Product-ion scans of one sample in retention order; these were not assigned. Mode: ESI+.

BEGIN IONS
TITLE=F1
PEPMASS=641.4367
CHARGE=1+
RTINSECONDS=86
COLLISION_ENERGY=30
641.4386 100
385.2721 31
340.2487 20
258.1698 32
184.0731 30
102.0910 75
96.9220 12
77.9530 11
END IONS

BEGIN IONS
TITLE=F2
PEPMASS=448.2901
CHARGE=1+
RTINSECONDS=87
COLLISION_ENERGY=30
133.3177 32
99.0441 44
88.1118 100
87.5043 27
68.2978 27
65.0885 26
61.4761 26
61.3250 28
50.7443 27
END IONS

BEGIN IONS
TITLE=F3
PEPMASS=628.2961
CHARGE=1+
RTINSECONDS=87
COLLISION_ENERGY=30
236.2599 12
225.1118 100
184.0735 23
133.0851 14
END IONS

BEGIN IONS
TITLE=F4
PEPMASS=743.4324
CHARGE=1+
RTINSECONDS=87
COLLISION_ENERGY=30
743.4223 38
270.1662 19
246.1335 43
216.1231 27
209.0602 62
186.2403 22
184.0738 100
130.0969 20
END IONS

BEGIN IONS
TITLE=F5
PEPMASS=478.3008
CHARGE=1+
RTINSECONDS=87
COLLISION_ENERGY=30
154.5480 31
119.0858 100
102.1695 29
99.0437 28
88.1119 35
78.5508 29
61.1858 37
59.7012 31
END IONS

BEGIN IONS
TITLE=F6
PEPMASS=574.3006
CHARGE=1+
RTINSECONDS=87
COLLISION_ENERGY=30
351.2325 9
292.4597 9
166.3044 9
119.0852 100
END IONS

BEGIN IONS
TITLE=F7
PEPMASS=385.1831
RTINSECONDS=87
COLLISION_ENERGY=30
202.1077 45
102.0914 100
97.0649 95
59.0605 49
END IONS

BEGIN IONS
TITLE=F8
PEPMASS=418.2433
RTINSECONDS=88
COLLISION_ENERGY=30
338.1765 54
282.3045 52
214.7840 53
119.0853 89
113.0596 59
102.1281 66
97.0650 97
88.1119 100
END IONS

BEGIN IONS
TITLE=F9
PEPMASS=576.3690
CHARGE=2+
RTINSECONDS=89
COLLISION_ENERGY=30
966.4100 15
868.5359 19
824.5208 13
576.3687 100
485.2867 19
434.3383 13
312.7148 14
202.1081 66
184.0730 13
123.1172 16
END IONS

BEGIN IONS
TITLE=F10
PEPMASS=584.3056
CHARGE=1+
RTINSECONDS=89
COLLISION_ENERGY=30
185.1082 65
133.0853 100
100.9398 67
71.1042 64
END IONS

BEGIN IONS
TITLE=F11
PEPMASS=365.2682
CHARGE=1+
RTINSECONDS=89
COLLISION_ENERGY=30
365.2719 67
344.7114 56
216.2771 59
196.0755 100
193.0849 63
127.0740 59
57.0604 64
END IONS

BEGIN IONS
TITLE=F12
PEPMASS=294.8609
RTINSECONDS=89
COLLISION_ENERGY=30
278.0643 73
221.1165 97
201.8434 64
149.1325 57
125.0956 64
123.1166 99
123.0807 100
121.1011 52
END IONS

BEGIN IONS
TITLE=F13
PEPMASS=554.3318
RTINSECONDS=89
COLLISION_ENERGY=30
501.6916 9
331.2964 8
88.1118 100
80.0123 7
END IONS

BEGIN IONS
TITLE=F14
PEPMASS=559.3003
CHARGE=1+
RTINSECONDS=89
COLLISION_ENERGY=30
164.3469 5
151.5240 5
128.0703 100
113.8722 4
101.9940 5
87.7848 4
63.4746 5
END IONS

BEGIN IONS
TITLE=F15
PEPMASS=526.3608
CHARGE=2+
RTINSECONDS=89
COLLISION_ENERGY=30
869.5544 12
868.5516 26
769.4646 2
768.4605 5
668.4475 2
586.3735 2
585.3746 8
567.3635 5
526.3609 100
485.2849 7
476.8181 7
476.3167 14
467.3489 3
456.3015 3
385.2703 5
376.2684 10
375.7667 28
335.2291 3
334.7274 12
325.7212 2
302.1964 3
285.1824 4
284.1851 6
202.1071 8
184.1693 14
166.1587 3
128.1068 3
123.1166 11
END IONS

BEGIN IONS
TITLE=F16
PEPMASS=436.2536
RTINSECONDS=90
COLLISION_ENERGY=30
404.0495 71
390.1909 90
363.8922 83
306.2773 68
198.0585 66
121.0488 64
113.0597 100
97.0640 75
74.0963 79
61.0320 63
END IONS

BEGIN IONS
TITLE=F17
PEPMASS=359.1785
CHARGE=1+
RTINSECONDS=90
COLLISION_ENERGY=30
359.1778 100
240.9132 6
205.0797 44
165.0486 26
164.0403 17
88.1116 10
END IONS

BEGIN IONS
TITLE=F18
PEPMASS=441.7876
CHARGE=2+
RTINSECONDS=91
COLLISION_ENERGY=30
700.4088 10
699.4055 32
628.4142 6
586.3782 8
585.3741 29
499.2995 4
485.2851 19
441.7877 88
402.2117 4
385.2695 6
347.7369 4
335.2293 24
334.7275 59
302.1952 4
298.2012 5
285.1830 5
284.1855 17
234.6794 5
234.1774 17
217.1262 7
216.1228 69
202.1071 26
159.0652 5
128.1068 5
123.1166 42
119.0853 8
103.0946 4
102.0911 100
END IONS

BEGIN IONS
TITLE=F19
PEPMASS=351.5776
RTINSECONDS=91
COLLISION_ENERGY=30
302.1950 26
202.1083 51
193.1385 65
143.0939 30
125.0967 27
123.1168 100
111.0799 31
109.1011 35
102.0913 81
95.0855 27
93.9454 31
END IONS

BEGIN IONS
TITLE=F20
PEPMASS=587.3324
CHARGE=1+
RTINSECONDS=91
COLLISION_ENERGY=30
563.7620 3
544.9153 3
448.3954 3
199.2504 3
128.0703 100
119.0859 3
75.0423 2
END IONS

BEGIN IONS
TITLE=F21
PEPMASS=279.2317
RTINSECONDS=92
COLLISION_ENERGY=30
279.2356 21
251.0704 65
223.0752 100
195.0811 41
149.0232 50
79.0753 18
END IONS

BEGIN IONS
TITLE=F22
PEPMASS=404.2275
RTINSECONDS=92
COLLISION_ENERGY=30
273.0829 35
189.0831 29
134.0271 34
97.0648 42
88.1120 100
52.9154 31
END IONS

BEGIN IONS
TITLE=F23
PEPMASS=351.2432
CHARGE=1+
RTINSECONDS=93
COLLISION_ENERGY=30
334.7293 42
302.1960 39
271.0918 27
202.1081 48
193.1382 80
191.9496 27
123.1170 76
102.0914 100
95.0851 28
56.0026 30
END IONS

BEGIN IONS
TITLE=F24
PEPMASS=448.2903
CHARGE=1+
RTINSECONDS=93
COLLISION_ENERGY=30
410.1564 34
378.1721 35
97.0647 35
88.1120 100
END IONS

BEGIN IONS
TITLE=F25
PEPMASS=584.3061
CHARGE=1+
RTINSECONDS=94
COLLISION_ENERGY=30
274.1122 70
92.5229 70
89.0594 100
75.9729 71
61.8831 63
END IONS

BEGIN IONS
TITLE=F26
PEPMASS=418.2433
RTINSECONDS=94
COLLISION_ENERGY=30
204.5964 45
141.3679 40
137.7473 44
123.0805 41
92.6847 36
88.1119 100
75.9166 36
END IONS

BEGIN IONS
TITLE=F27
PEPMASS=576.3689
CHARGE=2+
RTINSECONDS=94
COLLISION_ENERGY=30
1091.5730 9
968.5635 14
868.5535 15
576.3705 100
485.2814 10
476.8205 19
476.3179 34
376.2669 9
375.7672 27
334.7270 11
285.1841 9
284.1885 16
242.5495 8
202.1084 33
184.0745 9
123.1170 28
END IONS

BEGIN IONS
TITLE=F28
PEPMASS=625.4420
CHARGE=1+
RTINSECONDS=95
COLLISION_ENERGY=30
625.4444 100
298.2021 22
236.1889 17
184.0739 56
88.1122 21
END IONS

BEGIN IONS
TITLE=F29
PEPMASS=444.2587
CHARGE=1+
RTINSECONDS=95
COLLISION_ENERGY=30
320.1321 74
202.1079 56
119.0859 100
102.1275 54
88.1121 88
END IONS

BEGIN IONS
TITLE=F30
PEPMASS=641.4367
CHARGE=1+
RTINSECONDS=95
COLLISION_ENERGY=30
641.4417 100
557.2025 8
541.3511 20
510.7506 10
385.2701 17
340.2474 37
302.1973 13
284.2668 8
275.2579 9
258.1703 61
185.0770 13
184.1691 66
184.0730 70
123.1167 15
END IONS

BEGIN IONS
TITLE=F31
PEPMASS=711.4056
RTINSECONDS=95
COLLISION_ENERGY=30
711.4068 98
674.5000 13
629.3310 99
428.2292 15
346.1497 29
285.1808 17
284.1849 16
226.8912 12
184.0734 100
166.1585 17
123.1172 32
END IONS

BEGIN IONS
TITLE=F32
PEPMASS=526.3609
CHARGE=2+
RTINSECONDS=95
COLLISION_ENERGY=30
869.5547 11
868.5523 26
768.4586 5
668.4489 3
586.3792 2
585.3741 8
567.3622 5
526.3612 100
485.2847 7
476.8180 7
476.3168 13
467.3473 3
456.3000 3
385.2696 4
376.2683 10
375.7666 24
335.2288 4
334.7274 13
325.7217 2
302.1960 4
285.1823 3
284.1853 6
202.1071 8
184.1694 13
166.1588 3
133.0858 2
128.1068 3
123.1166 11
END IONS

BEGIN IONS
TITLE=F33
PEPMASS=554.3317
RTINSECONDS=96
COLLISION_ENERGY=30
380.2490 4
141.0055 4
132.8985 4
107.9258 4
88.1119 100
END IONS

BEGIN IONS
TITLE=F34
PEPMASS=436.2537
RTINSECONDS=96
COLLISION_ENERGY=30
120.0887 64
119.0855 100
113.0591 33
99.0437 66
97.9861 32
END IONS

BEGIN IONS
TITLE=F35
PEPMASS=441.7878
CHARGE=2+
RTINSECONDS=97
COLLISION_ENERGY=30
699.4061 9
628.4189 4
586.3781 9
585.3748 31
486.2871 5
485.2851 18
441.7879 100
392.2448 9
391.7431 25
385.2700 6
335.2295 19
334.7276 63
291.1936 15
285.1835 12
284.6831 22
284.1855 18
250.1543 4
234.1774 15
217.1262 7
216.1228 79
202.1072 17
193.1380 5
184.1693 15
184.1335 10
159.0649 7
123.1166 39
119.0853 22
102.0911 31
END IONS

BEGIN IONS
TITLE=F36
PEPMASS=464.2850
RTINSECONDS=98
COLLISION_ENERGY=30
241.8910 94
225.8361 100
176.9225 74
168.9819 77
113.0592 99
END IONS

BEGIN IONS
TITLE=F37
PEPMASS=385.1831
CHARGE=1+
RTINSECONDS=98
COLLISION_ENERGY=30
255.1178 85
133.0649 100
95.0855 66
88.1115 76
52.9754 60
END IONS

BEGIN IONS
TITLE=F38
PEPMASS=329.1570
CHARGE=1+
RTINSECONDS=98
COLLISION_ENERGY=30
307.9464 32
272.3046 37
209.0968 100
195.2475 32
142.9745 36
136.0262 29
133.0762 80
119.9050 36
END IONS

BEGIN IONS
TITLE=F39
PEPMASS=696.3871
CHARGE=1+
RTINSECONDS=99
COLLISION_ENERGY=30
184.0731 100
86.0964 3
END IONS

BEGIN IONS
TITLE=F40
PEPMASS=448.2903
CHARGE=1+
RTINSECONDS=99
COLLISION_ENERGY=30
203.0971 26
193.9715 31
113.0596 62
97.0644 35
88.1123 100
END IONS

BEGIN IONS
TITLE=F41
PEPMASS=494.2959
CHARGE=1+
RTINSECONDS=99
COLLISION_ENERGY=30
184.0724 78
145.1738 77
123.0803 91
119.0857 86
104.1070 100
END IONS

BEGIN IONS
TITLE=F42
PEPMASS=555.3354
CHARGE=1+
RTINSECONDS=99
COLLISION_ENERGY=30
182.9039 9
140.8388 9
89.1152 26
88.1118 100
66.0672 9
END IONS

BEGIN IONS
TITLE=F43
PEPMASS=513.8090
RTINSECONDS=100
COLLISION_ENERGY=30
360.1656 66
334.7274 100
300.3067 51
268.1278 55
123.1169 94
88.1120 72
END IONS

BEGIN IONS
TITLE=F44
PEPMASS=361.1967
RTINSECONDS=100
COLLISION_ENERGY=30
361.1940 100
284.1855 36
205.0797 66
102.0912 50
99.0445 27
END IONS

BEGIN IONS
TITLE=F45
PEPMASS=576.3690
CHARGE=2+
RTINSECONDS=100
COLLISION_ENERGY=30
969.5698 10
968.5585 17
868.5547 10
576.3692 100
516.4363 10
485.2888 10
476.8208 11
476.3198 26
425.7767 19
408.1683 9
375.7682 37
334.7270 10
313.3475 10
284.6821 10
284.1864 12
212.1588 9
202.1074 54
193.7047 9
184.1686 10
123.1167 26
END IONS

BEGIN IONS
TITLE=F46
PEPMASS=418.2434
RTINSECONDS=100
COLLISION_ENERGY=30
236.8757 50
212.1057 56
113.0596 65
88.1122 100
57.0525 49
END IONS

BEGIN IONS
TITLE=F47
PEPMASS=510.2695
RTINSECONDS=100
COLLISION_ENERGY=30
375.8868 100
338.6564 96
268.9595 98
214.7545 90
END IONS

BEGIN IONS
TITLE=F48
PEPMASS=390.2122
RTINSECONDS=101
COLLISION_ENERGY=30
384.8542 58
237.9647 46
184.1699 79
123.8577 46
111.1162 76
88.1117 100
70.9421 46
END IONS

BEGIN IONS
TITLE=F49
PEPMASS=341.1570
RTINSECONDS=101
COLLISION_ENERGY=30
341.1567 100
115.1382 46
109.1012 47
97.0650 49
95.0853 53
71.0997 54
END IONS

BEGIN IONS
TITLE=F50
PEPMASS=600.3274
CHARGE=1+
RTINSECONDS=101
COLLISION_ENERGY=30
270.7599 41
184.0731 63
163.0767 41
133.0860 60
128.0707 100
88.1126 47
END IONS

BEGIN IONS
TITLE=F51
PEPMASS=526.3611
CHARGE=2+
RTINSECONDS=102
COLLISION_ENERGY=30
869.5552 3
868.5540 8
586.3746 3
585.3745 9
526.3611 100
485.2848 3
476.8186 16
476.3168 30
456.8042 3
456.3006 7
426.7734 2
426.2725 5
406.2566 3
385.2704 3
376.2684 14
375.7668 36
335.2295 7
334.7276 18
326.2237 3
325.7222 8
302.1967 4
285.1823 4
284.6833 7
284.1855 3
202.1074 6
184.1694 15
166.1586 2
123.1166 6
END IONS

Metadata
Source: Caenorhabditis elegans
Instrument: Thermo Orbitrap ID-X Tribrid
Medium: NGM plates with OP50, 51 mM NaCl
Method: positive mode lipidomics, C18
Material: whole worms (day 1 adults)
Genotype: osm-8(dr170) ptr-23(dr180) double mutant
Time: day 1 adult
This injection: sample source: C.Elegans tissue
Study: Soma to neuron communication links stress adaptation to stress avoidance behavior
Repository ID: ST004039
